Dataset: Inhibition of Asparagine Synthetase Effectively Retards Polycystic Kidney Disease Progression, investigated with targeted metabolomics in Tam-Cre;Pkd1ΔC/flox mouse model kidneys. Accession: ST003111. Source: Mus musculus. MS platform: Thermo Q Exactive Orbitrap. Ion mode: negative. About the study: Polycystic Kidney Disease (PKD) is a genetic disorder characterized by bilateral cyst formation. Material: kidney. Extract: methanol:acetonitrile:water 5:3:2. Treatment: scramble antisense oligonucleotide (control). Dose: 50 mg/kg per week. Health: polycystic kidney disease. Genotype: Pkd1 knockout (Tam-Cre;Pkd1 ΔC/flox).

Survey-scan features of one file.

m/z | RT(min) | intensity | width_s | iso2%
480.310 | 2.07 | 8.0e5 | 2 | -
143.108 | 2.08 | 3.2e6 | 2 | -
145.963 | 2.09 | 2.3e6 | 4 | -
239.060 | 2.09 | 1.0e7 | 1 | 9
568.362 | 2.09 | 3.2e6 | 3 | 7
223.028 | 2.09 | 3.0e6 | 1 | 11
431.171 | 2.09 | 9.0e5 | 1 | -
445.187 | 2.10 | 2.4e6 | 1 | 5
240.059 | 2.10 | 1.5e6 | 1 | 7
582.378 | 2.10 | 9.4e6 | 3 | 6
116.929 | 2.10 | 4.1e6 | 3 | -
358.242 | 2.10 | 8.0e5 | 2 | -
193.123 | 2.11 | 8.2e5 | 1 | -
465.304 | 2.11 | 7.7e6 | 1 | 3
239.129 | 2.12 | 1.2e6 | 2 | -
243.197 | 2.13 | 7.8e5 | 2 | -
227.165 | 2.14 | 7.5e5 | 2 | -
145.963 | 2.15 | 2.2e6 | 1 | -
445.200 | 2.15 | 1.0e6 | 1 | -
776.499 | 2.15 | 2.7e6 | 1 | -
158.127 | 2.15 | 9.4e5 | 1 | -
459.202 | 2.15 | 7.0e5 | 1 | -
473.218 | 2.16 | 2.4e6 | 1 | -
157.123 | 2.16 | 2.2e7 | 2 | -
487.419 | 2.16 | 3.8e6 | 2 | 5
463.328 | 2.16 | 1.6e6 | 1 | 5
580.362 | 2.16 | 1.5e6 | 3 | -
365.164 | 2.17 | 3.2e6 | 13 | 10
211.134 | 2.17 | 1.6e6 | 1 | -
255.197 | 2.17 | 1.3e6 | 1 | -
815.487 | 2.17 | 1.2e6 | 1 | -
96.168 | 2.17 | 7.1e5 | 1 | -
865.502 | 2.18 | 1.5e7 | 2 | -
145.963 | 2.18 | 2.4e6 | 4 | -
277.181 | 2.18 | 1.2e6 | 1 | -
235.134 | 2.19 | 1.9e6 | 1 | -
778.514 | 2.19 | 1.2e6 | 1 | -
841.502 | 2.20 | 4.6e6 | 2 | -
195.139 | 2.20 | 1.4e6 | 1 | -
480.310 | 2.20 | 1.1e6 | 3 | -
791.487 | 2.20 | 1.0e6 | 2 | -
375.294 | 2.20 | 2.9e7 | 28 | 2
519.391 | 2.20 | 2.5e6 | 11 | -
391.315 | 2.20 | 2.3e6 | 35 | -
425.185 | 2.20 | 2.2e6 | 18 | -
534.409 | 2.20 | 1.6e6 | 28 | -
411.170 | 2.20 | 1.5e6 | 11 | -
403.289 | 2.20 | 7.8e5 | 14 | -
223.028 | 2.20 | 7.2e5 | 9 | -
365.218 | 2.20 | 2.0e7 | 13 | 7
305.197 | 2.20 | 1.3e7 | 12 | 7
351.203 | 2.20 | 1.2e7 | 14 | 7
90.834 | 2.21 | 6.9e5 | 1 | -
116.929 | 2.21 | 1.2e7 | 3 | -
449.294 | 2.21 | 1.2e6 | 8 | -
533.406 | 2.22 | 4.6e6 | 28 | -
820.512 | 2.22 | 7.0e5 | 2 | -
817.502 | 2.22 | 2.9e7 | 2 | -
390.312 | 2.22 | 2.1e7 | 35 | -
867.518 | 2.22 | 1.2e7 | 2 | -
257.176 | 2.22 | 3.1e6 | 2 | -
767.487 | 2.22 | 1.6e6 | 2 | -
90.834 | 2.22 | 1.5e6 | 1 | -
377.290 | 2.22 | 1.0e6 | 15 | -
520.394 | 2.22 | 8.7e5 | 9 | -
313.079 | 2.23 | 4.1e6 | 1 | 14
391.306 | 2.23 | 2.7e6 | 35 | 5
346.260 | 2.23 | 1.9e6 | 1 | -
306.197 | 2.23 | 8.3e5 | 9 | -
332.244 | 2.23 | 7.2e5 | 1 | -
314.077 | 2.23 | 7.0e5 | 1 | -
793.502 | 2.24 | 1.1e7 | 2 | -
843.518 | 2.24 | 6.6e6 | 2 | -
233.155 | 2.24 | 1.5e6 | 1 | -
313.238 | 2.24 | 7.3e5 | 2 | -
116.929 | 2.24 | 3.6e7 | 1 | -
114.934 | 2.24 | 2.2e6 | 2 | -
116.929 | 2.25 | 5.5e7 | 2 | -
171.139 | 2.25 | 1.9e7 | 2 | -
501.435 | 2.25 | 5.5e6 | 1 | 6
477.344 | 2.25 | 2.5e6 | 1 | -
117.929 | 2.25 | 5.8e6 | 2 | -
810.529 | 2.25 | 2.9e6 | 6 | 15
743.487 | 2.25 | 1.8e6 | 2 | 13
158.939 | 2.25 | 1.7e6 | 3 | -
722.513 | 2.25 | 8.5e5 | 11 | -
524.278 | 2.26 | 3.2e6 | 2 | 4
145.963 | 2.26 | 2.3e6 | 10 | -
366.222 | 2.26 | 2.0e6 | 3 | -
389.309 | 2.26 | 9.1e7 | 56 | -
869.534 | 2.26 | 4.9e6 | 3 | -
134.895 | 2.26 | 2.8e6 | 1 | -
453.271 | 2.26 | 1.3e6 | 26 | 7
407.266 | 2.26 | 7.1e5 | 22 | -
467.287 | 2.27 | 3.3e6 | 28 | -
118.927 | 2.27 | 1.5e6 | 3 | -
271.228 | 2.27 | 1.3e6 | 2 | -
91.058 | 2.27 | 7.5e5 | 1 | -
116.929 | 2.27 | 5.3e7 | 2 | -
769.502 | 2.28 | 3.5e7 | 2 | 12
